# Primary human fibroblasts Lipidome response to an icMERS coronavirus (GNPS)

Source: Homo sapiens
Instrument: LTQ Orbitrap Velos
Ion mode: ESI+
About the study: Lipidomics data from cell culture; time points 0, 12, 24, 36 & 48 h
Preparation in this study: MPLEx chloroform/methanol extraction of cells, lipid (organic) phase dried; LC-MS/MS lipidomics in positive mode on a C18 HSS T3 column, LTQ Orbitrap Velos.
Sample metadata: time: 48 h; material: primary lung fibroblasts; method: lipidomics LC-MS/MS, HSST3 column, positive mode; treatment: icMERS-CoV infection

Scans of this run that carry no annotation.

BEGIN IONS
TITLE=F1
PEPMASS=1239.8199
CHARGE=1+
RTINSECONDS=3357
1222.1069 100
1204.2435 28
1200.3210 20
1186.2072 11
1155.0354 11
1097.8674 60
1092.0470 19
1003.7513 44
996.3652 29
991.2777 13
948.9927 13
947.9391 16
932.9545 59
898.9663 21
873.3838 12
836.7244 17
807.8907 28
787.0502 29
716.8390 18
644.7422 46
629.6069 19
612.5248 52
610.7957 31
605.3597 15
575.7482 21
310.1881 63
309.3770 92
284.3338 19
END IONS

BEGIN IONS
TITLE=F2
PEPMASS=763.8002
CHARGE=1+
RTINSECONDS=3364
623.5023 1
607.2812 1
592.7996 1
584.7050 1
578.5221 4
576.9398 1
546.6484 1
498.1516 1
388.2900 2
387.2897 3
386.2072 1
382.4030 81
329.3880 1
302.0453 1
270.9384 1
186.0768 7
185.0762 16
184.0725 100
183.0909 1
169.8748 1
143.0775 1
END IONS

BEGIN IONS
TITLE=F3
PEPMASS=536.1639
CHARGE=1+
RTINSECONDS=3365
415.0359 22
399.0045 2
359.0279 15
355.0690 3
344.9756 36
341.0172 8
326.9650 8
324.9863 1
299.0612 100
285.0092 1
283.0297 2
281.0507 63
239.0944 8
225.0424 8
223.0631 10
221.0838 12
167.0551 19
149.0446 63
147.0654 4
END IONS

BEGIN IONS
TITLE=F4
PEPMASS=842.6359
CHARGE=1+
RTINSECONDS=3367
839.5482 4
723.5242 5
701.5498 7
700.9830 4
659.4943 11
657.5746 9
563.6991 4
563.0008 4
500.7151 5
486.0351 4
472.8441 5
456.5239 4
439.9904 4
381.7608 5
344.7692 5
283.2615 6
280.9612 4
255.2311 6
227.1992 13
207.0519 6
184.0726 100
146.9805 5
123.0634 4
109.1009 4
106.8869 6
95.0856 5
END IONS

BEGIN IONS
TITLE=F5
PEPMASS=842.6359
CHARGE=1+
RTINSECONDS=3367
825.9675 4
824.7466 11
810.8217 11
808.0339 2
793.9586 4
784.8037 10
783.7097 30
782.7687 3
766.1052 1
744.9369 2
701.7880 63
701.0486 4
690.1897 2
671.7205 1
659.6883 2
657.7930 100
656.8391 12
655.7839 6
652.6575 1
629.7599 1
587.7961 5
586.7518 2
576.6058 6
575.4562 2
558.8191 2
284.3321 2
281.3508 1
184.1469 5
END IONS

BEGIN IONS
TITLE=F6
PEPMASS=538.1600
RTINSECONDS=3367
505.1047 27
417.0339 100
416.0362 18
415.0353 14
361.0252 21
360.0284 6
359.0270 7
346.9735 15
345.9755 5
344.9746 5
343.0151 10
328.9614 4
301.0584 95
300.0616 38
299.0611 84
283.0478 54
282.0512 24
281.0506 51
241.0911 4
239.0944 8
225.0589 7
223.0643 12
221.0836 10
169.0517 4
167.0552 19
151.0412 17
150.0433 8
149.0446 64
END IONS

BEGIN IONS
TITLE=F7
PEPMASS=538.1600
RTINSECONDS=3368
521.8369 3
521.1652 100
519.6838 2
505.2191 34
504.3295 3
283.0844 9
282.0967 5
281.0857 7
END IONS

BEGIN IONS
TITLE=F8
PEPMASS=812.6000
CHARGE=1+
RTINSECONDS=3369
794.8658 1
753.6090 14
752.6508 1
725.5795 4
714.6307 4
629.6356 1
627.7162 9
605.7156 4
547.4338 1
208.0329 4
186.0051 9
184.9974 26
184.0191 100
END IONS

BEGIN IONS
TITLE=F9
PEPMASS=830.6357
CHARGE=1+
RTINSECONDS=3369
647.4981 46
625.5205 9
487.2215 3
469.2677 1
341.3019 5
339.2858 2
295.2624 2
281.2428 1
248.0941 5
247.0918 21
246.0880 48
184.0728 54
149.1154 1
148.1117 4
146.9813 100
145.1009 2
131.0844 2
124.9997 5
122.0965 2
121.1009 2
119.0856 4
117.0696 3
109.1010 3
105.0692 2
97.1010 2
95.0855 6
93.0701 2
91.0542 3
END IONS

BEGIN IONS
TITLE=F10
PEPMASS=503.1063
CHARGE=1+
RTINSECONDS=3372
415.0353 44
399.0070 2
359.0275 21
344.9751 49
341.0169 12
326.9646 10
324.9859 1
299.0609 86
283.0305 1
281.0503 52
264.2677 1
239.0940 11
233.1168 1
225.0424 1
221.0835 19
167.0549 28
149.0444 100
147.0650 6
END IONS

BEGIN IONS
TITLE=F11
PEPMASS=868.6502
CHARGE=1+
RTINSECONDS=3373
799.1901 4
685.5120 10
668.2159 5
513.2209 4
505.1719 5
478.3202 5
385.2653 6
307.2626 67
302.2849 4
262.0844 31
247.8896 5
247.1583 5
246.0886 22
231.2666 6
184.0731 100
180.9809 5
95.0855 6
END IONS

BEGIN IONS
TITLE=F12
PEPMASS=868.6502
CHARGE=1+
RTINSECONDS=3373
860.6173 7
851.7628 35
850.7407 81
819.8663 23
810.6748 53
809.6921 71
808.7091 40
781.8409 7
770.8054 13
737.7889 15
736.7609 7
727.7117 10
685.8229 10
683.8021 100
682.6361 16
681.6884 7
660.8454 7
636.6616 7
627.7350 10
613.7190 76
612.6187 8
611.6953 26
575.0120 6
531.1362 6
490.3620 6
308.3020 7
307.3476 85
262.1118 25
END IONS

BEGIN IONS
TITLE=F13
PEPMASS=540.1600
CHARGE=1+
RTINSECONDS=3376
522.5607 10
507.1042 9
419.0316 66
418.0332 17
417.0327 18
363.0229 15
362.0263 7
361.0244 14
348.9711 16
347.9728 8
346.9726 16
303.0557 42
302.0582 35
301.0580 100
300.0612 26
299.0609 30
285.0448 23
284.0483 16
283.0475 53
282.0511 17
281.0505 15
223.0773 8
221.0837 7
169.0515 13
167.0547 14
151.0411 46
150.0436 15
149.0444 58
END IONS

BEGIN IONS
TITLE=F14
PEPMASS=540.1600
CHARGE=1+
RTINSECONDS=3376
523.2174 100
522.0828 9
507.2343 37
506.2394 3
285.0842 5
284.1266 4
283.1165 9
282.1158 3
281.1101 2
END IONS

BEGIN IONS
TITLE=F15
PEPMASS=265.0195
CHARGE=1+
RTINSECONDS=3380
248.0834 39
237.0919 10
234.1893 10
223.1975 6
221.0346 7
216.2657 16
206.1934 28
195.2298 48
191.8995 7
191.2333 100
187.8607 8
169.1563 15
167.8637 10
167.2086 8
165.1322 15
161.8088 16
159.1954 7
153.0793 12
150.1100 8
137.1006 37
135.1225 13
131.1186 7
125.1596 11
123.1364 33
108.9444 18
85.0811 19
69.0904 14
END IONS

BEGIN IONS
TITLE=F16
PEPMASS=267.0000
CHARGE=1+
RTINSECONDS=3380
267.2870 22
267.2111 1
267.0161 14
266.9630 1
266.2835 100
266.2395 1
266.2221 1
266.0188 6
END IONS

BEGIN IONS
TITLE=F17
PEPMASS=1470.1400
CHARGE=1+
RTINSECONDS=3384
1411.3906 3
1410.2660 4
919.8961 1
918.8027 7
917.7722 4
820.8040 1
819.8276 1
750.6967 4
749.7212 15
748.7172 13
736.6679 25
735.7104 100
734.7653 86
END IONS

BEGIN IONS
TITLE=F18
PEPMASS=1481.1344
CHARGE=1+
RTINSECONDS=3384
1423.2972 4
1422.3386 8
931.8760 2
930.8602 8
929.7993 5
919.6951 1
918.8890 7
917.8778 2
832.8374 2
831.8568 1
819.8856 1
766.8198 2
762.7306 5
761.7565 13
760.7036 8
750.7673 4
749.7358 15
748.6826 46
747.6815 85
746.6693 64
736.7455 20
735.6908 100
734.6854 60
716.8145 1
END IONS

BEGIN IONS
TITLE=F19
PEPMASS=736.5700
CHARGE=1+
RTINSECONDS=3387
186.0772 10
185.0765 25
184.0730 100
124.9996 2
END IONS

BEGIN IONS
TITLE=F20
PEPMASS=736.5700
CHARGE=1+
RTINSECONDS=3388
498.4453 1
497.5193 1
378.4049 3
186.0311 10
185.0499 27
184.0443 100
END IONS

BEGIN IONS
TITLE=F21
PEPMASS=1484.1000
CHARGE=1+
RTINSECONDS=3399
1425.1211 2
1424.4105 3
1304.7446 3
1131.5651 4
948.1918 2
901.8612 4
790.7754 3
780.9265 3
777.5182 3
766.8521 4
763.8500 3
762.7404 9
761.9894 8
760.7094 100
750.7017 2
749.8688 16
748.7649 14
747.7786 20
746.7826 2
737.8098 11
736.7141 17
735.7883 20
734.7727 19
732.8727 4
720.8867 2
718.6970 12
716.8660 6
692.7809 5
END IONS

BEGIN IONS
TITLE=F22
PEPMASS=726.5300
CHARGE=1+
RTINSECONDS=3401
709.4745 2
708.7213 54
707.6451 30
706.9065 3
683.5905 1
670.6775 1
667.6832 11
666.9580 1
602.6243 4
601.7273 6
600.6482 2
585.7029 3
438.4408 2
421.4505 1
366.3113 48
365.3112 100
364.2916 78
363.3577 18
362.3225 30
361.2909 18
332.2960 1
284.3053 2
270.3195 1
269.2935 2
268.3239 1
END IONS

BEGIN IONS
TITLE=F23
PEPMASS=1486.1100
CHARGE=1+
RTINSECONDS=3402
1427.3785 7
1362.6528 9
1119.6324 8
885.8087 11
884.6940 3
816.8959 7
806.1329 5
783.9051 4
782.8292 14
780.7798 5
769.6836 10
768.7517 54
767.6967 7
763.8501 9
762.7412 75
761.8097 100
760.7767 42
756.3254 13
750.2216 10
736.7706 7
735.6759 6
734.6177 9
722.6890 7
719.7600 10
718.8091 66
693.8827 3
692.7338 8
346.0426 4
END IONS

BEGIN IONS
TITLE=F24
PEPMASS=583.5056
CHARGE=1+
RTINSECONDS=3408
566.7596 7
565.6760 51
564.7628 10
547.7631 6
527.4731 83
491.5843 15
471.4501 6
437.5302 2
425.4333 9
341.2619 2
329.3008 3
297.2113 7
287.2650 6
285.2537 15
279.3002 100
277.3367 7
269.2581 19
257.2556 3
219.1392 2
203.1458 8
201.1648 4
199.1476 2
189.2081 4
187.1367 3
183.2215 2
161.2053 3
149.1365 2
131.1382 3
END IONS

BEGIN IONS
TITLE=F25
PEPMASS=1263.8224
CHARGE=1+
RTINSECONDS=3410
1245.8264 27
1238.1523 7
1220.0793 13
1133.5310 17
1131.2548 12
1109.3667 6
1024.9172 22
1010.2271 8
972.9069 100
972.0793 37
956.0343 24
951.9854 36
840.3055 7
827.8052 10
793.8356 25
780.0331 18
774.7250 10
760.6802 18
742.7071 10
735.8257 19
646.8478 54
631.7357 7
629.4203 8
610.5369 26
551.4057 4
504.4981 10
436.3440 5
325.1342 7
END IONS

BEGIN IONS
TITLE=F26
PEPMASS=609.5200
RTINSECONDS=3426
592.5159 7
591.7091 49
590.7914 31
577.2199 6
553.4327 11
371.1230 6
355.0933 100
305.3015 16
287.2412 6
281.1032 11
279.2479 46
267.1669 5
221.0748 5
END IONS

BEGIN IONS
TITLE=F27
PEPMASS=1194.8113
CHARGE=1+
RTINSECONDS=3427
953.6375 13
952.9066 4
935.7604 1
899.7537 11
898.2194 2
897.6097 37
897.0005 15
896.1302 4
843.6418 12
842.2765 4
841.4069 93
840.1136 10
838.8093 1
787.7185 12
787.0294 2
786.0880 3
785.3270 100
784.1754 4
783.4413 3
782.1505 1
731.5303 53
729.3903 56
728.5330 8
727.3282 1
675.4931 41
619.3854 19
563.3359 13
309.3097 1
END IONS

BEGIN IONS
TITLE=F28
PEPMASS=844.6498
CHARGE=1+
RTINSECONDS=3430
826.9404 52
809.9419 5
787.4896 7
786.7863 100
785.6841 73
784.7522 21
723.7274 6
716.4620 8
703.7269 67
661.7329 10
659.8373 58
657.7803 11
626.5702 8
604.4590 5
603.6155 9
589.7612 12
588.9431 8
561.3823 5
551.6450 5
506.3732 6
387.3929 6
325.2712 5
309.3263 14
281.2851 6
262.1534 5
256.1540 6
246.0977 7
184.0677 19
END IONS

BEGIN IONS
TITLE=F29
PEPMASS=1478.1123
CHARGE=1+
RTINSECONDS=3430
1419.2848 5
943.8652 9
942.9642 2
917.8735 1
901.9580 3
899.7482 1
786.9784 1
775.8799 1
774.7787 12
761.7317 6
760.6837 100
748.8029 2
744.7432 7
743.7218 1
734.7615 3
732.6628 13
731.2253 2
727.9536 2
719.6581 2
718.7166 88
717.8829 9
716.7887 5
706.7850 1
692.7307 2
690.6248 1
585.7189 1
END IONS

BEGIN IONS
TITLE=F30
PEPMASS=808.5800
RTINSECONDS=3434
750.7557 2
749.6342 100
625.6483 17
184.0627 15
END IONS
